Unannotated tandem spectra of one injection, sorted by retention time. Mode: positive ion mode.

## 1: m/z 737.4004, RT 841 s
737.4014 999
199.0938 70
127.0360 34
215.0880 34
111.0408 34
155.0675 27
186.0860 25

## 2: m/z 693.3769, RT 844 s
693.3743 999
155.0672 122
171.0617 112
127.0359 83
243.1200 63
215.0885 52

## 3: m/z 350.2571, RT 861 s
350.2567 999
231.1418 658
112.0268 620
131.0000 535
223.0473 193

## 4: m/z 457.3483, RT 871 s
457.3488 999
438.3365 160
168.0808 113
455.3619 99
439.3368 87
144.0803 83
130.0644 51
382.3463 50

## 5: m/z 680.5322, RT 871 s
353.2662 999
354.2697 207
350.2580 203
515.3955 148
515.8970 90
350.7600 84
231.1425 49

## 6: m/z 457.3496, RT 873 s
457.3497 999
438.3365 121
144.0805 91
455.3653 77
168.0811 77
439.3394 74
382.3493 50
130.0643 49

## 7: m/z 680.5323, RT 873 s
353.2661 999
350.2578 220
354.2693 206
515.3946 125
350.7596 91
515.8969 73
231.1428 45

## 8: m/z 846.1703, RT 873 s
350.2579 999
515.3959 525
350.7600 386
515.8970 340
353.2661 190
516.3958 105
351.2601 92
354.2693 41

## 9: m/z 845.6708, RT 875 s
350.2578 999
515.3958 510
350.7596 428
515.8975 318
516.3989 122
351.2606 105
353.2658 89

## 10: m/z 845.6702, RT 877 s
350.2572 999
515.3942 526
350.7590 436
515.8962 354
516.3967 123
351.2601 106

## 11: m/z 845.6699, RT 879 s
350.2578 999
515.3950 549
350.7597 418
515.8965 387
516.3981 142
351.2611 133

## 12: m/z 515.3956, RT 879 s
350.2570 999
350.7587 451
515.3967 434
231.1428 366
112.0270 282
223.0481 229
387.2421 175
313.2059 162
295.1945 132
351.2609 132
131.0010 124
331.2151 105
95.0836 90
85.1002 57

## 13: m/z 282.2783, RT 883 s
282.2792 999
83.0843 175
265.2527 172
247.2428 139
97.1003 133
100.0742 96
95.0845 89
109.0994 77
97.0642 74
81.0684 69
114.0904 64
121.1004 62
93.0694 61
111.1171 56

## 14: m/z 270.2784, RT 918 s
270.2789 999
88.0740 120
102.0900 72
74.0587 53

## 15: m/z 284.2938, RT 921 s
284.2953 999
88.0746 385
282.2798 54

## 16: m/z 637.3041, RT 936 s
637.3046 999
337.0237 889
393.0860 613
147.1162 286
581.2432 285
525.1809 229
239.0467 142
469.1180 112
394.0897 97
582.2469 90
338.0268 85
526.1843 58
83.0477 57
295.1092 50

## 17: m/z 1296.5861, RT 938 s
659.2867 999
1296.5879 475
660.2907 347
977.4362 153
977.9362 153
978.4416 91
661.2938 67

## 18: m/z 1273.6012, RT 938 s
637.3047 999
1273.6019 603
581.2424 400
638.3083 342
582.2458 121
639.3090 66

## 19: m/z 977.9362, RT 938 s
659.2858 999
977.9355 856
660.2891 346
661.2939 97
974.9297 48

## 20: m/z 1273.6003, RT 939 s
637.3043 999
1273.6011 612
581.2416 432
638.3078 339
582.2458 129
639.3112 63

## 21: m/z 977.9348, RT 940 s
659.2854 999
977.9352 874
660.2888 369
661.2914 74

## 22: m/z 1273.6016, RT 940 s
637.3047 999
1273.6029 461
638.3085 349
581.2439 148
639.3106 65
582.2464 43

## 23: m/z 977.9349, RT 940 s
659.2860 999
977.9361 856
660.2898 329
661.2925 72

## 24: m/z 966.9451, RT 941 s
637.3043 999
659.2859 929
966.9445 912
660.2886 359
581.2410 328
638.3076 328
582.2456 110
661.2910 95
639.3107 84

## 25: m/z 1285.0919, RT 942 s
637.3032 999
659.2853 837
1273.6031 572
1274.6036 386
638.3063 367
660.2880 345
1285.0941 217
966.4465 206
966.9457 162
1275.6068 143
581.2454 111
967.4489 99
639.3118 68
661.2919 55

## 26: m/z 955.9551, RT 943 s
637.3035 999
638.3076 345
581.2426 247
582.2443 87
639.3091 69

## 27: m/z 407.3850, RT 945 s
407.3850 999
351.3230 273
295.2623 139
250.1774 54
352.3241 53

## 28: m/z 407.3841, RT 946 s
407.3852 999
351.3225 305
295.2602 170
250.1771 76
221.1740 72
197.1750 37

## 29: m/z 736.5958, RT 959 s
381.2973 999
382.3002 200
378.2881 111
557.4415 98
557.9429 62
245.1588 52
378.7898 41

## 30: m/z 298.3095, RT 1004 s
298.3107 999
102.0905 113
88.0748 62
116.1059 57

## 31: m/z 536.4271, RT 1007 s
536.4278 999
489.4285 316
490.4301 153
419.3481 133
347.2917 121
415.3557 84
416.3657 83
417.3673 79
292.2357 77
277.2146 69
324.2278 67
293.2446 56
319.2606 53

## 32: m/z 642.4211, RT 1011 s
642.4235 999

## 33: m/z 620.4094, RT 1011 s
620.4106 999
540.0063 52

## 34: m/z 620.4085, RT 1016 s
620.4100 999
540.0092 46

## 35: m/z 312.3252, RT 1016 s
312.3258 999
88.0743 452
71.0471 21

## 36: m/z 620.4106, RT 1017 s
620.4083 999
540.0048 51

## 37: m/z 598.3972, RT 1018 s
598.3948 999
598.8970 636

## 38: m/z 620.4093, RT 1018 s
620.4086 999
540.0054 51

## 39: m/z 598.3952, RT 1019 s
598.3961 999

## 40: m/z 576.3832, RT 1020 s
576.3832 999

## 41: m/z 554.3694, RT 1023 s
554.3710 999

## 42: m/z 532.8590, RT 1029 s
532.3575 999
532.8583 542

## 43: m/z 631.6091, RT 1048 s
334.3071 999
320.2916 261
335.3115 224
321.2944 70

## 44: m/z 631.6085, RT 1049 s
334.3076 999
320.2916 206
335.3110 203
321.2953 45

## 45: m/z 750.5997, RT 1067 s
413.2666 999
414.2707 227
301.1420 133

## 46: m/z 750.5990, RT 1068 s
413.2666 999
414.2696 239
301.1417 158

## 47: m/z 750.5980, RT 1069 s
413.2658 999
414.2699 236
301.1418 120

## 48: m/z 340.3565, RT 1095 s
340.3573 999
88.0745 448
89.0773 32
71.0471 21

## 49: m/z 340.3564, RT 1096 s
340.3570 999
88.0744 473
89.0779 27

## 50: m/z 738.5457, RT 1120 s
738.5485 999
737.9473 44

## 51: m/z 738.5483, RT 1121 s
738.5471 999
737.4463 47
737.9521 42

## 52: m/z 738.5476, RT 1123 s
738.5477 999
736.9871 28

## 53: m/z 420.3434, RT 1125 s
420.3449 999
149.0228 160
122.0563 133
114.0905 59
127.1473 45

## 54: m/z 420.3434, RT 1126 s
420.3441 999
122.0564 235
149.0226 199
114.0909 47

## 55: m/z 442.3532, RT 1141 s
91.0530 999
442.3535 449
350.2909 109
92.0562 70

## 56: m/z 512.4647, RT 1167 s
270.2424 999
271.2454 164
92.0692 146
288.2533 136
512.4645 115
74.0576 53

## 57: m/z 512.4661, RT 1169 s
270.2422 999
271.2458 195
288.2523 140
512.4670 123
92.0693 97
74.0584 44

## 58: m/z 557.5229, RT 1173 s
270.2430 999
512.4675 353
271.2481 132
513.4717 121
92.0701 107
288.2540 89
74.0587 53

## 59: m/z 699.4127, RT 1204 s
699.4130 999
119.0846 399
681.4713 103
120.0881 71

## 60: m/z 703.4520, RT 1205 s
703.4533 999
226.9514 15

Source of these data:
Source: Burkholderia cenocepacia
Acquired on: impact II
Sample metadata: method: positive mode, impact II; medium: synthetic CF sputum medium (SCFM2); strain: J2315
Title: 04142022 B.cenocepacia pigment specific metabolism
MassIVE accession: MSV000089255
